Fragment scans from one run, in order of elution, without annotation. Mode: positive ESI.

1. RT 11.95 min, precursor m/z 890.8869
strong (>30%): 591.606 619.637 890.887
medium (5-30%): 533.529 547.544 561.559 575.576 591.533 603.608 605.622 617.623
weak (<5%): 327.326 519.512 535.543 549.560 563.574 577.521 577.591 589.521 589.591 593.549 603.535 605.547 617.550 631.639 633.655 873.865

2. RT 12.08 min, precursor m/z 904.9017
strong (>30%): 603.533 605.547
medium (5-30%): 547.543 561.559 575.576 589.592 604.536 605.620 607.559 617.622 619.637 631.565 633.653 887.800
weak (<5%): 265.253 533.530 549.561 563.574 577.519 577.589 591.606 602.523 606.553 631.636 887.876 901.942

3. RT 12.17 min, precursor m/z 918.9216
strong (>30%): 918.916
medium (5-30%): 561.562 575.576 589.591 619.637 631.638 645.653
weak (<5%): 59.063 88.113 533.534 535.544 547.546 549.563 563.579 577.590 591.607 603.538 603.609 605.552 605.624 617.624 619.566 633.653 647.669 659.669 831.584 836.671 901.893

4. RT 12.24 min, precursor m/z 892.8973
strong (>30%): 549.559 892.904
medium (5-30%): 521.530 535.545 563.575 577.592 591.607 605.622 619.638 833.602
weak (<5%): 59.063 327.327 507.516 577.519 591.535 592.537 593.548 604.538 605.547 619.565 633.653 687.626 709.609 761.588 810.599 827.661 857.705 875.877

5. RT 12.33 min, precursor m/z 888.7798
strong (>30%): 888.784
medium (5-30%): 589.519 591.532 601.518 603.534 703.659
weak (<5%): 184.073 575.506 587.508 615.531 617.547 617.625 689.645 801.532 801.564 828.507 830.661 871.770

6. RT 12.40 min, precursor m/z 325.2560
strong (>30%): 88.114
medium (5-30%): 196.143 208.169 223.118 238.152 242.188 264.972 265.161 266.185 283.173
weak (<5%): 84.084 89.117 102.127 127.086 149.121 157.101 180.108 180.174 181.058 223.098 224.106 224.122 224.169 238.166 247.155 264.990 308.208 308.259

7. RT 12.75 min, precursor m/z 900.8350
strong (>30%): 601.518 603.533
medium (5-30%): 184.073 883.773
weak (<5%): 263.237 265.253 339.289 599.503 600.507 602.521 715.659 865.762 897.910

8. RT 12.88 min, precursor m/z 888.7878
strong (>30%): 888.784
medium (5-30%): 589.518 591.532 601.520 603.534 703.656
weak (<5%): 184.074 185.076 575.502 587.500 588.506 615.528 617.555 689.646 741.478 801.536 803.550 803.575 825.529 828.508 830.652 871.767

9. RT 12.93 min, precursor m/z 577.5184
strong (>30%): 577.519
medium (5-30%): 413.267
weak (<5%): 88.113 102.129 186.996 239.238 265.252 517.283 560.248 560.385

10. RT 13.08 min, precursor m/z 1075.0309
strong (>30%): 1075.034
medium (5-30%): 577.518 775.752 801.767
weak (<5%): 549.487 605.549 689.641 773.736 803.781 829.794 997.790 1027.834 1071.592

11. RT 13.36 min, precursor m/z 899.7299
strong (>30%): 599.503 600.506 601.518 602.523 882.764
medium (5-30%): 184.074 604.537 864.755
weak (<5%): 603.536 714.643

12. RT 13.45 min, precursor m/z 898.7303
strong (>30%): 599.501 601.518 881.756
medium (5-30%): 603.535
weak (<5%): 184.074 263.239 600.508 713.641 863.746 895.913

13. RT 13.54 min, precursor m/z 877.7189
strong (>30%): 577.517 578.522 603.534 604.538
medium (5-30%): 575.503 576.507 580.536 860.775 877.718
weak (<5%): 579.531 597.486 605.550 606.555 692.654 874.981

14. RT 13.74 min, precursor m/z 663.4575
strong (>30%): 663.451
medium (5-30%): 439.202 495.267 551.326 562.401 576.417 607.390
weak (<5%): 88.114 102.129 273.105 327.080 383.141 525.900 542.913 548.480

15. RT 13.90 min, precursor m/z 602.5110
strong (>30%): 602.517
medium (5-30%): 88.113
weak (<5%): 102.129 212.118 357.068 416.262 416.276 417.262 441.389 507.156 525.224 537.256 542.224 543.338 555.266 567.447 585.434

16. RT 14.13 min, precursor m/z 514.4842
strong (>30%): 88.114 413.266 514.482
medium (5-30%): 102.130 432.242
weak (<5%): 89.118 116.143 301.139 327.192 328.217 329.202 454.199 479.279

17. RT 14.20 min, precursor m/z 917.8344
strong (>30%): 917.826
medium (5-30%): 835.665
weak (<5%): 59.064 88.114 601.519 602.527 603.550 604.533 617.544 618.553 619.575 652.598 689.648 776.593 816.643 816.667 822.468 830.569 830.659 832.587 832.660 852.514 854.571 857.718 859.695 900.780

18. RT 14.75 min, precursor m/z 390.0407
strong (>30%): 88.114 329.868 355.287
medium (5-30%): 102.129 107.966 252.904 263.242 264.022 271.941 276.897 294.915 304.957 307.125 307.179 311.959 312.922 328.003 330.023 346.022 349.063 354.952 355.072 355.252 357.063 373.198 373.247 373.312 373.327

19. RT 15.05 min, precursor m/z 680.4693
strong (>30%): 607.389 663.451 680.476
medium (5-30%): 495.265 551.328
weak (<5%): 383.141 439.202 565.562

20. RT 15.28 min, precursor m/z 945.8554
strong (>30%): 945.860
medium (5-30%): 88.114 844.688
weak (<5%): 59.064 184.072 504.334 577.516 605.312 641.528 661.614 782.573 798.540 835.653 844.619 849.651 849.700 858.671 858.706 858.733 860.608 863.670 879.725 882.618 885.550 885.591 885.623 894.691 910.621

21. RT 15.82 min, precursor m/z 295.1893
strong (>30%): 193.119 221.117 222.122 239.130
medium (5-30%): 84.082 88.114 137.063 161.098 162.100 165.056 169.065 175.029 175.111 179.106 194.091 199.031 204.111 208.144 211.115 212.139 234.906 235.056 235.172 236.140 253.166 277.178 277.214 278.182

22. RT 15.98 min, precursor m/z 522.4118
strong (>30%): 132.139
medium (5-30%): 522.412
weak (<5%): 86.099 88.114 102.131 145.051 163.059 184.074 325.112 372.961 434.432 487.168 505.510

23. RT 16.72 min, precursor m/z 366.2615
strong (>30%): 88.113 279.094
medium (5-30%): 201.047 366.262
weak (<5%): 102.129 181.061 223.107 279.188

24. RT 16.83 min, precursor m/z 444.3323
strong (>30%): 185.117 315.181 427.305 427.378 444.332
medium (5-30%): 88.114 102.129 139.113 297.243 315.254
weak (<5%): 57.073 71.089 89.060 116.147 121.066 121.100 132.139 133.088 165.091 177.110 203.129 209.114 233.184 277.216 324.232 383.961 383.996

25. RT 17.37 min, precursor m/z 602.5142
strong (>30%): 602.516
medium (5-30%): 88.114 212.119 507.160
weak (<5%): 133.088 209.080 357.062 384.316 385.328 416.261 417.262 441.383 455.347 525.216 525.900 537.250 542.171 555.271

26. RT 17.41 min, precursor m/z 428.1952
strong (>30%): 88.113 102.129
medium (5-30%): 185.117 271.156 299.149 341.206 367.948 393.245
weak (<5%): 60.083 100.113 116.144 132.138 165.091 184.078 186.119 227.139 263.990 277.215 307.908 307.941 323.948 327.076 343.135 345.992 356.867 367.973 368.005 411.236

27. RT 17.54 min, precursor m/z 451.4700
strong (>30%): 59.063 88.114 102.129
medium (5-30%): 60.067 60.083 89.117 150.024 350.202 350.228 350.341 352.356 364.226 364.249 391.127 391.207 392.285
weak (<5%): 149.029 267.135 364.196 368.206 371.161 391.087 391.176 391.233 433.336 434.212 434.315 434.334

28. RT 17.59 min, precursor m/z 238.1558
strong (>30%): 88.113 238.154
medium (5-30%): 84.083 154.098 196.109 196.143 221.153
weak (<5%): 57.072 76.933 87.046 95.024 98.976 99.979 112.051 113.035 137.034 137.071 154.063 155.084 155.116 159.995 160.028 179.083 179.151 220.096 221.111

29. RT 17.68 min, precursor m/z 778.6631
strong (>30%): 743.622
medium (5-30%): 116.144 221.048 387.289 461.293 473.329 605.550 637.553 663.619 725.610 761.629
weak (<5%): 193.016 209.007 237.041 389.307 392.294 479.303 489.316 491.342 593.539 661.601 701.580 713.583 731.583 760.659 761.569

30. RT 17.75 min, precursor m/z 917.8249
strong (>30%): 917.825
weak (<5%): 59.064 88.114 822.482 830.574 835.655 914.877

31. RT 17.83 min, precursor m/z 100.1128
strong (>30%): 55.058 83.087 100.114
weak (<5%): 53.041 58.069

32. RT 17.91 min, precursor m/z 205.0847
strong (>30%): 118.087
medium (5-30%): 59.077 84.998 88.113 103.006 118.124 127.957 128.955 145.009 145.057 163.059 169.966 170.087 170.964 186.997 187.993 205.084
weak (<5%): 58.066 86.947 88.074 129.074 146.080 160.940 163.029 164.919 173.079 187.139 202.975

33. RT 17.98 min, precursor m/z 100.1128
strong (>30%): 55.058 83.087 100.115
weak (<5%): 53.040 53.047 58.069 59.073

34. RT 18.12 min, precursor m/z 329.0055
strong (>30%): 98.985 174.993 252.998 329.006
medium (5-30%): 88.113 176.992 251.001 312.174
weak (<5%): 59.063 80.974 89.119 100.114 102.128 107.969 183.065 193.122 228.126 228.166 242.150 246.998 255.121 256.958 270.158 284.182 294.210 312.217 312.292 312.325

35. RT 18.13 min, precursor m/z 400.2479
strong (>30%): 88.114 271.155 383.278 400.248
medium (5-30%): 121.066 165.092 256.963 257.969 338.964 339.973
weak (<5%): 74.097 88.077 89.059 93.079 100.111 102.129 121.080 133.087 147.079 175.119 183.097 209.119 214.954 219.932 279.928 300.171 338.999 358.967

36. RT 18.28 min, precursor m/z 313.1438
strong (>30%): 91.056 149.023 205.087 313.145
medium (5-30%): 184.109 239.071
weak (<5%): 59.063 65.042 88.113 121.029 170.092 170.121 183.099 192.921 211.107 212.106 212.133 226.161 234.892 252.935 255.178 271.187 271.939 295.176 295.193 296.164 296.189 296.216

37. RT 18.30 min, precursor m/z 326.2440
strong (>30%): 88.114 309.228 326.248
medium (5-30%): 100.116 127.088 142.082 165.004 181.016 182.972 183.126 208.141 208.166 209.163 225.012 225.077 225.114 225.166 239.150 284.202 291.221 309.155 309.189
weak (<5%): 59.054 88.080 147.078 284.972 308.171 309.011

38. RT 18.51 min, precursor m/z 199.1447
strong (>30%): 98.976 157.097 157.974 158.012 199.145
medium (5-30%): 54.986 57.938 97.993 113.985 115.051 116.949 138.969 140.003 180.977 181.025 181.094
weak (<5%): 74.096 87.056 97.043 99.013 100.077 101.106 126.967 140.041 157.067 157.131 181.063 181.126

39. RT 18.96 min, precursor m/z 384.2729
strong (>30%): 384.277
medium (5-30%): 88.114 102.130 130.934 175.918 217.964 227.129 255.125 288.933 297.229 323.994 367.200 367.268 367.357
weak (<5%): 73.030 100.114 121.065 157.906 165.089 193.082 261.953 263.939 279.964 297.193 323.958 324.153 340.012 367.173

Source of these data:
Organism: Mus musculus
Study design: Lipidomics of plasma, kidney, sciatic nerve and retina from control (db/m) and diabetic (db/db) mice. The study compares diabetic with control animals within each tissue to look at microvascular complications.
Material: sciatic nerve
Health: diabetic
Genotype: db/db
Enos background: +/+
Title: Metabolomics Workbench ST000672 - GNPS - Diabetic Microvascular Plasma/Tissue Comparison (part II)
